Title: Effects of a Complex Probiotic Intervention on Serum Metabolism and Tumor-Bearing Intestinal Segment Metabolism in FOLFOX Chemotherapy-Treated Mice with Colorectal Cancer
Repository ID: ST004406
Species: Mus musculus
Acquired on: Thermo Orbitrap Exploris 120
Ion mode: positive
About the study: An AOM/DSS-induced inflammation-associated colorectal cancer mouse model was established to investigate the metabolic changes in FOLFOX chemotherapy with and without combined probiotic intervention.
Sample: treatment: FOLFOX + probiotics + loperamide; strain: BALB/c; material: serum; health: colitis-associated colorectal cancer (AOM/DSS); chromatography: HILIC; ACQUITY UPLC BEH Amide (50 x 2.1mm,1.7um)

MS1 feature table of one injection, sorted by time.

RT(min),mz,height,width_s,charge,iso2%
3.96,278.077,8.6e5,4,-,-
3.96,294.051,3.5e5,4,-,-
3.96,260.172,2.5e5,5,-,-
3.96,220.118,1.3e5,2,-,-
3.96,296.087,1.2e5,4,-,-
3.96,429.211,8.0e4,19,-,-
3.97,306.155,4.8e5,2,-,-
3.97,129.102,2.6e5,13,-,-
3.97,144.928,1.1e5,14,-,-
3.98,219.098,7.0e5,5,1,-
3.98,162.076,3.6e5,6,-,-
4.00,107.967,9.7e4,19,-,-
4.00,205.118,8.4e4,3,-,-
4.00,257.150,8.1e4,12,-,-
4.01,261.145,2.0e6,3,1,-
4.01,213.124,1.3e6,7,1,-
4.01,245.113,7.2e5,3,-,-
4.01,308.091,1.9e5,3,-,-
4.01,197.140,9.7e4,18,-,-
4.01,121.069,8.8e4,6,-,-
4.01,263.112,8.6e4,3,-,-
4.03,286.140,4.5e5,5,-,-
4.03,314.124,3.6e5,4,1,-
4.03,199.991,7.0e4,7,-,-
4.03,178.009,6.6e4,7,-,-
4.03,289.071,6.6e4,18,-,-
4.04,246.145,6.3e5,3,-,-
4.04,246.156,1.3e5,5,-,-
4.04,158.013,1.2e5,69,-,-
4.04,137.107,1.1e5,20,-,-
4.05,207.098,1.4e5,6,-,-
4.07,227.114,4.1e5,4,-,-
4.07,301.141,1.1e5,19,-,-
4.07,245.125,8.4e4,4,-,-
4.07,249.096,7.9e4,3,-,-
4.08,229.118,2.4e6,5,1,-
4.08,289.126,1.8e5,17,-,-
4.08,250.178,1.7e5,19,-,-
4.08,281.049,1.5e5,18,-,-
4.08,266.173,1.1e5,18,-,-
4.08,157.072,8.9e4,8,-,-
4.10,156.077,1.5e6,17,-,-
4.10,122.081,5.8e5,18,-,-
4.10,174.135,3.4e5,3,-,-
4.10,275.135,1.4e5,3,-,-
4.11,205.082,3.2e6,5,1,-
4.11,295.096,4.9e5,5,-,-
4.11,219.098,4.5e5,7,-,-
4.11,231.098,4.0e5,6,-,-
4.11,147.068,9.2e4,7,-,-
4.11,289.151,7.9e4,3,-,-
4.11,227.064,7.3e4,5,-,-
4.12,133.061,5.6e5,7,-,-
4.12,134.045,4.5e5,12,-,-
4.12,249.108,3.7e5,9,-,-
4.12,188.055,2.7e5,5,1,-
4.12,114.055,2.5e5,32,-,-
4.12,88.039,1.4e5,7,-,-
4.12,116.034,7.6e4,5,-,-
4.13,128.071,2.3e6,23,1,-
4.13,310.176,1.3e6,5,1,-
4.13,142.939,7.1e5,5,-,-
4.13,144.982,7.0e5,54,-,-
4.13,144.066,4.7e5,17,-,-
4.13,247.129,2.5e5,9,-,-
4.13,158.913,1.8e5,4,-,-
4.13,191.066,1.6e5,5,-,-
4.13,220.916,1.3e5,4,-,-
4.13,240.906,9.0e4,4,-,-
4.13,218.975,7.5e4,4,-,-
4.15,333.140,2.3e6,3,-,-
4.15,262.888,5.2e5,5,-,-
4.15,213.066,3.8e5,45,1,-
4.15,242.079,3.4e5,5,-,-
4.15,278.862,2.8e5,5,-,-
4.15,288.253,2.4e5,5,1,-
4.15,215.082,2.1e5,5,-,-
4.15,293.098,1.7e5,3,-,-
4.15,244.191,1.1e5,92,-,-
4.15,212.164,8.0e4,83,-,-
4.15,340.865,7.0e4,4,-,-
4.16,235.093,1.2e6,4,1,-
4.16,226.084,1.1e6,5,1,-
4.16,84.044,1.1e6,5,-,-
4.16,262.103,4.3e5,3,-,-
4.16,166.053,4.0e5,8,-,-
4.16,298.101,3.3e5,5,-,-
4.16,132.066,3.2e5,8,-,-
4.16,309.129,3.1e5,3,1,-
4.16,382.837,3.1e5,5,-,-
4.16,336.087,3.1e5,5,-,-
4.16,398.812,2.2e5,5,-,-
4.16,259.093,2.1e5,4,-,-
4.16,164.046,2.1e5,6,-,-
4.16,202.071,2.1e5,5,-,-
4.16,337.143,1.9e5,109,-,-
4.16,496.340,1.1e5,6,-,-
4.16,155.045,1.0e5,55,-,-
4.16,213.087,9.9e4,4,-,-
4.16,518.761,9.3e4,5,-,-
4.16,256.094,8.4e4,6,-,-
4.16,502.787,8.2e4,4,-,-
4.16,175.071,7.1e4,7,-,-
4.16,408.180,6.7e4,101,-,-
4.17,305.146,1.3e6,3,1,-
4.17,177.106,2.3e5,5,-,-
4.17,164.921,1.9e5,9,-,-
4.17,150.058,1.7e5,12,-,-
4.17,166.086,1.3e5,68,-,-
4.17,285.119,1.2e5,8,-,-
4.17,182.081,1.1e5,32,-,-
4.17,142.061,1.0e5,16,-,-
4.17,148.074,9.9e4,9,-,-
4.17,300.844,9.8e4,5,-,-
4.17,288.119,8.5e4,6,-,-
4.17,420.794,7.1e4,5,-,-
4.17,111.067,7.0e4,36,-,-
4.18,168.077,2.0e5,49,-,-
4.18,365.174,1.9e5,8,1,-
4.18,271.129,1.1e5,13,-,-
4.18,180.895,1.0e5,17,-,-
4.20,232.141,7.6e5,6,-,-
4.20,174.135,2.3e5,9,-,-
4.20,143.082,9.2e4,49,-,-
4.21,203.139,5.3e5,10,1,-
4.21,204.134,1.7e5,13,-,-
4.21,174.099,1.5e5,12,-,-
4.21,229.155,9.4e4,10,-,-
4.21,257.150,7.7e4,12,-,-
4.21,262.151,7.2e4,5,-,-
4.22,351.159,1.8e5,8,1,-
4.22,233.113,1.2e5,3,-,-
4.22,280.092,9.9e4,13,-,-
4.24,170.093,2.1e6,58,-,-
4.24,173.021,3.3e5,9,-,-
4.24,180.088,3.0e5,3,-,-
4.24,98.984,1.4e5,10,-,-
4.24,266.173,8.1e4,42,-,-
4.24,214.059,7.9e4,11,-,-
4.24,195.003,7.9e4,9,-,-
4.24,226.119,7.6e4,27,-,-
4.24,182.058,7.3e4,3,-,-
4.25,327.080,2.9e5,3,-,-
4.25,359.125,1.7e5,39,1,-
4.25,186.099,1.6e5,11,-,-
4.25,212.043,1.4e5,3,-,-
4.25,216.985,1.2e5,11,-,-
4.25,163.050,8.4e4,58,-,-
4.28,266.160,5.6e5,4,1,-
4.28,304.162,1.5e5,2,-,-
4.29,83.060,9.5e5,40,-,-
4.30,597.786,5.5e5,5,2,-
4.30,407.229,1.2e5,8,-,-
4.30,608.777,7.5e4,3,2,-
4.30,253.203,7.4e4,62,-,-
4.32,397.256,6.8e4,6,-,-
4.33,140.093,6.8e5,18,1,-
4.33,263.160,1.3e5,26,-,-
4.33,128.954,8.6e4,30,-,-
4.33,272.172,8.0e4,6,-,-
4.34,289.126,2.9e5,18,1,-
4.34,551.239,1.4e5,4,1,-
4.34,469.107,7.1e4,5,-,-
4.36,250.178,1.1e5,41,-,-
4.36,156.949,7.4e4,30,-,-
4.37,158.104,1.1e5,17,-,-
4.38,198.135,8.1e4,5,-,-
4.40,269.115,8.3e4,5,-,-
4.40,537.223,7.2e4,5,-,-
4.41,277.103,1.6e5,5,1,-
4.42,255.134,4.9e5,11,1,-
4.44,404.175,2.4e5,6,1,-
4.45,110.071,1.6e6,13,-,-
4.45,712.831,4.3e5,5,2,-
4.45,239.139,1.8e5,21,-,-
4.45,332.193,9.1e4,7,-,-
4.47,225.124,1.5e6,9,1,-
4.47,662.307,2.9e5,3,2,-
4.48,337.172,1.8e6,10,1,2
4.48,295.150,1.4e5,17,-,-
4.49,291.130,1.4e5,6,-,-
4.52,108.056,1.1e5,44,-,-
4.52,187.144,9.6e4,6,-,-
4.53,790.882,9.8e4,4,2,-
4.53,783.334,9.0e4,3,-,-
4.55,110.071,1.9e6,9,-,-
4.55,233.150,5.9e5,3,-,-
4.56,156.068,2.3e5,18,-,-
4.56,219.134,1.1e5,14,-,-
4.56,272.124,7.6e4,43,-,-
4.57,820.869,1.5e6,5,2,-
4.57,770.345,5.9e5,5,2,-
4.57,831.860,2.4e5,5,2,-
4.57,781.336,9.5e4,5,-,-
4.57,164.074,7.7e4,18,-,-
4.60,178.059,1.5e5,30,-,-
4.60,375.099,1.2e5,37,-,-
4.60,288.087,7.1e4,38,-,-
4.61,898.919,4.0e5,5,2,-
4.61,205.118,2.2e5,16,-,-
4.61,281.048,1.9e5,17,-,-
4.61,848.395,1.5e5,4,2,-
4.61,606.943,1.3e5,4,3,-
4.61,599.615,1.0e5,4,3,-
4.61,294.174,9.2e4,17,-,-
4.61,386.124,8.1e4,39,-,-
4.61,241.118,8.0e4,9,-,-
4.61,430.162,6.9e4,38,-,-
4.62,304.162,1.1e6,9,1,-
4.62,982.989,2.7e5,4,2,-
4.62,275.160,2.4e5,14,-,-
4.62,247.165,1.2e5,16,-,-
4.62,977.244,1.2e5,3,2,-
4.62,675.342,9.3e4,3,-,-
4.62,142.027,8.4e4,13,-,-
4.64,262.051,5.0e5,8,-,-
4.64,982.739,2.6e5,4,2,-
4.64,206.055,1.3e5,7,-,-
4.64,977.494,1.3e5,3,-,-
4.64,290.171,8.1e4,6,-,-
4.64,988.486,7.0e4,3,-,-
4.65,217.155,3.0e5,16,1,-
4.66,293.171,5.6e5,14,-,-
4.66,1092.419,1.3e5,13,-,-
4.66,1090.290,9.6e4,9,-,-
4.66,1092.292,9.5e4,11,-,-
4.66,1092.040,8.2e4,12,-,-
4.66,1092.165,7.5e4,14,-,-
4.66,1095.915,6.7e4,35,2,-
4.68,276.155,6.0e5,9,1,-
4.68,95.060,1.2e5,65,-,-
4.68,239.001,7.7e4,19,-,-
4.68,262.140,6.9e4,7,-,-
4.69,221.150,8.2e5,12,1,-
4.69,318.130,1.6e5,48,-,-
4.69,156.065,8.8e4,11,-,-
4.72,171.096,1.7e5,51,-,-
4.72,142.035,7.1e4,83,-,-
4.73,375.224,6.2e5,2,-,-
4.73,289.140,3.8e5,28,1,-
4.73,427.095,2.0e5,16,1,-
4.73,307.150,1.6e5,18,-,-
4.73,106.086,1.4e5,101,-,-
4.73,204.147,1.2e5,15,-,-
4.73,370.074,8.3e4,18,-,-
4.74,110.071,2.2e6,16,1,-
4.74,157.074,3.2e5,35,-,-
4.74,613.159,1.9e5,17,1,-
4.74,124.087,1.1e5,62,-,-
4.74,1093.790,9.8e4,25,-,-
4.74,82.053,7.6e4,37,-,-
4.77,242.642,2.0e6,3,2,-
4.77,484.277,3.2e5,3,-,-
4.77,156.085,2.4e5,35,-,-
4.77,399.145,8.7e4,24,-,-
4.78,70.065,4.2e5,4,-,-
4.78,973.709,8.1e4,10,-,-
4.79,205.155,9.0e5,10,1,-
4.79,156.084,2.7e5,6,-,-
4.79,156.069,2.5e5,18,-,-
4.79,152.071,1.5e5,101,-,-
4.79,158.081,1.4e5,37,-,-
4.79,238.155,8.9e4,15,-,-
4.81,115.087,1.3e6,17,-,-
4.81,218.150,2.1e5,14,-,-
4.81,175.144,8.7e4,43,-,-
4.82,189.135,2.0e6,19,1,-
4.82,72.081,3.4e5,88,-,-
4.82,172.108,7.8e4,20,-,-
4.82,200.023,6.7e4,65,-,-
4.83,70.065,5.3e5,25,-,-
4.83,279.686,2.7e5,6,2,-
4.84,175.102,1.1e5,4,-,-
4.84,876.637,9.6e4,7,-,-
4.86,175.111,5.9e5,18,-,-
4.86,188.139,4.7e5,13,1,-
4.86,1093.417,1.8e5,31,-,-
4.86,203.140,8.5e4,7,-,-
4.86,969.594,7.6e4,14,-,-
4.86,116.090,6.9e4,21,-,-
4.87,1093.045,3.4e5,17,1,-
4.87,1090.668,2.6e5,10,1,-
4.87,297.145,2.0e5,32,-,-
4.87,1090.792,1.9e5,17,-,-
4.87,1090.542,1.8e5,21,-,-
4.87,971.486,1.8e5,18,-,-
4.87,1090.415,1.5e5,10,2,-
4.87,1091.167,1.2e5,12,-,-
4.87,127.098,1.2e5,5,-,-
4.87,874.637,1.1e5,12,-,-
4.87,253.096,1.1e5,25,-,-
4.87,1039.146,1.0e5,8,-,-
4.87,1095.416,8.4e4,35,-,-
4.87,216.134,8.3e4,83,-,-
4.87,391.961,6.8e4,38,-,-
4.88,130.098,3.4e5,28,-,-
4.88,1093.294,1.9e5,24,-,-
4.88,874.938,7.2e4,10,-,-
4.88,1186.882,7.1e4,15,-,-
4.89,191.139,1.9e6,17,1,-
4.89,260.172,1.6e5,15,-,-
4.89,1093.541,1.5e5,29,-,-
4.89,197.101,1.2e5,16,-,-
4.89,1038.771,1.1e5,10,-,-
4.89,175.179,7.6e4,21,-,-
4.89,219.083,6.8e4,14,-,-
4.90,319.161,4.5e5,21,1,-
4.90,240.111,3.6e5,4,-,-
4.90,174.124,2.7e5,15,-,-
4.90,521.272,2.2e5,8,-,-
4.90,521.021,2.2e5,8,2,-
4.90,1091.042,1.6e5,18,-,-
4.90,971.819,1.0e5,30,-,-
4.90,175.060,7.0e4,4,-,-
4.92,176.116,9.5e5,25,-,-
4.92,1092.795,3.2e5,17,-,-
4.92,175.132,2.0e5,17,-,-
4.92,260.197,1.5e5,4,-,-
4.92,175.140,9.2e4,8,-,-
4.93,158.092,4.5e5,24,-,-
4.93,175.103,1.3e5,15,-,-
4.93,971.376,1.1e5,17,3,-
4.93,874.539,9.8e4,23,-,-
4.93,1038.647,9.0e4,16,-,-
4.93,875.941,7.6e4,20,-,-
4.94,1092.670,2.3e5,32,1,-
4.94,157.108,2.1e5,24,-,-
4.94,876.141,1.6e5,12,-,-
4.94,876.440,1.5e5,21,-,-
4.94,876.339,1.4e5,9,-,-
4.94,876.041,1.3e5,8,2,-
4.94,971.263,7.4e4,17,3,-
4.94,331.148,7.0e4,22,-,-
4.95,1092.921,3.0e5,32,1,-
4.95,1092.545,1.8e5,12,-,-
4.95,191.077,1.3e5,15,-,-
4.95,874.337,1.2e5,15,2,-
4.95,923.464,1.1e5,9,-,-
4.95,1038.898,1.0e5,10,-,-
4.95,874.738,9.0e4,11,-,-
4.95,973.489,8.9e4,22,1,-
4.95,1038.521,8.6e4,12,2,-
4.97,130.086,2.1e6,18,1,-
4.97,272.018,1.6e5,37,-,-
4.97,144.102,1.3e5,76,-,-
4.97,874.437,1.2e5,5,-,-
4.97,169.094,1.1e5,12,-,-
4.97,1091.292,7.3e4,19,-,-
4.98,84.081,6.0e5,20,-,-
4.98,973.267,7.1e4,13,3,-
4.99,1093.170,2.3e5,36,1,-
4.99,214.647,7.3e4,3,-,-
5.00,208.156,2.0e5,15,-,-
5.00,179.129,6.7e4,5,-,-
5.01,357.250,5.3e5,4,1,-
5.01,876.240,1.2e5,21,-,-
5.01,156.070,1.2e5,19,-,-
5.03,161.129,2.6e6,13,1,-
5.03,973.376,7.9e4,28,-,-
5.03,974.040,6.6e4,21,-,-
5.04,273.145,1.1e5,28,-,-
5.06,369.250,1.8e5,5,-,-
5.06,151.062,1.0e5,102,-,-
5.06,874.238,7.2e4,18,-,-
5.08,309.166,2.7e6,28,1,2
5.08,291.155,1.5e5,28,-,-
5.08,252.135,7.1e4,20,-,-
5.08,973.819,6.7e4,32,-,-
5.09,175.143,5.9e5,8,1,-
5.10,151.626,2.2e5,5,-,-
5.10,876.739,7.0e4,21,-,-
5.11,197.989,1.0e5,56,-,-
5.13,74.060,5.5e5,66,-,-
5.13,298.187,2.2e5,12,1,-
5.15,158.165,7.9e4,78,-,-
5.17,228.090,9.3e4,39,-,-
5.20,290.269,1.4e5,81,-,-
5.20,246.243,7.0e4,19,-,-
5.23,83.060,1.2e6,70,-,-
5.23,206.152,1.1e5,13,2,-
5.24,99.092,7.4e4,34,-,-
5.26,191.154,7.3e4,20,-,-
5.28,301.141,1.2e5,45,-,-
5.29,151.123,7.2e4,35,-,-
5.29,165.139,7.0e4,29,-,-
5.30,120.081,1.6e5,25,-,-
5.30,177.139,8.2e4,23,-,-
5.32,122.081,8.7e5,52,1,-
5.32,146.081,2.0e5,106,-,-
5.41,114.066,7.6e5,100,-,-
5.44,130.159,4.4e5,16,1,-
5.46,260.212,9.5e4,17,-,-
5.47,246.197,8.2e4,20,-,-
5.58,250.988,1.1e5,25,-,-
5.71,338.342,3.4e5,25,1,-
5.73,648.463,8.0e4,23,1,-
5.79,647.460,1.6e5,25,-,-
5.89,74.097,8.8e5,7,-,-
5.91,102.128,6.2e5,4,-,-
5.91,84.081,5.3e5,3,-,-
5.96,74.097,1.7e6,4,-,-
